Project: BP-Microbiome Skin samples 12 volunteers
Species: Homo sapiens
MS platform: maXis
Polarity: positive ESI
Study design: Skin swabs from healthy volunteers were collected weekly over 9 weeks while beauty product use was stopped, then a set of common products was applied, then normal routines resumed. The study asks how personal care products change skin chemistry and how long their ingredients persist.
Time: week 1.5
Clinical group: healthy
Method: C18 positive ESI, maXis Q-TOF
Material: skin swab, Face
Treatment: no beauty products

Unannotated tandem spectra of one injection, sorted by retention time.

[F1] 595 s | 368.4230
135.0697 ... 22
162.9105 ... 23
184.8832 ... 23
191.1366 ... 4
195.9709 ... 19
200.9756 ... 25
215.9912 ... 15
230.1432 ... 18
238.9999 ... 21
245.8683 ... 4
252.8845 ... 8
314.2253 ... 19
320.8497 ... 10
322.7897 ... 8
324.7929 ... 15
325.3234 ... 16
345.3876 ... 21
366.1511 ... 18
368.4200 ... 100

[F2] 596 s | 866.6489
103.0740 ... 38
158.9635 ... 100
216.9176 ... 35
226.9527 ... 66
252.8785 ... 40
269.2524 ... 32
283.2666 ... 30
312.9897 ... 35
322.8599 ... 35
463.0950 ... 32
566.9019 ... 34
581.8513 ... 32
587.5380 ... 32
634.8531 ... 38
677.9100 ... 39
754.0948 ... 34
796.7746 ... 38
797.8048 ... 41
821.4372 ... 38
864.3104 ... 38
865.1172 ... 36
866.6360 ... 86

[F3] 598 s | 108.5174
87.0008 ... 8
88.0007 ... 23
89.0019 ... 10
89.9609 ... 9
90.9433 ... 9
93.0012 ... 9
96.0080 ... 9
97.0083 ... 32
97.0268 ... 23
98.0135 ... 100
99.0235 ... 9
99.1105 ... 10
100.0123 ... 16
100.0270 ... 12
106.0157 ... 26

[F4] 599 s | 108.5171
74.9364 ... 22
74.9605 ... 36
86.0006 ... 38
87.0046 ... 81
90.9464 ... 100
96.0122 ... 48
97.0081 ... 42
98.0123 ... 93
98.1274 ... 32
98.9563 ... 11
99.0156 ... 34
100.0131 ... 36
100.0724 ... 10
100.1066 ... 13
105.0146 ... 33
107.0154 ... 43

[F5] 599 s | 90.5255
78.8921 ... 6
79.0162 ... 69
88.0233 ... 100
88.1021 ... 4
89.0244 ... 20

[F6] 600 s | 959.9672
236.9085 ... 40
237.8887 ... 38
381.8475 ... 44
460.8048 ... 35
468.2644 ... 35
564.5934 ... 36
650.3135 ... 45
658.5776 ... 28
684.6503 ... 26
718.5002 ... 20
718.6921 ... 20
771.6265 ... 41
775.5301 ... 34
825.9730 ... 33
898.4513 ... 28
907.6932 ... 40
908.8555 ... 22
923.5920 ... 33
946.4236 ... 26
956.4677 ... 24
957.9377 ... 20
959.9683 ... 100

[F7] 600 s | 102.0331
79.0183 ... 28
84.9594 ... 22
88.0224 ... 69
89.0263 ... 24
97.0101 ... 29
97.0284 ... 100
97.1061 ... 11
98.0939 ... 4
99.9237 ... 17
100.0320 ... 20

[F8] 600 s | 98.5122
77.9972 ... 10
79.0166 ... 12
87.0037 ... 100
87.9303 ... 5
88.0233 ... 36
89.0111 ... 7
90.9458 ... 6
94.0121 ... 6
95.0113 ... 6
96.0089 ... 91
97.0106 ... 10

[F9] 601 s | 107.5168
86.0079 ... 56
88.9286 ... 63
88.9529 ... 56
90.9456 ... 100
92.0373 ... 12
95.0120 ... 72
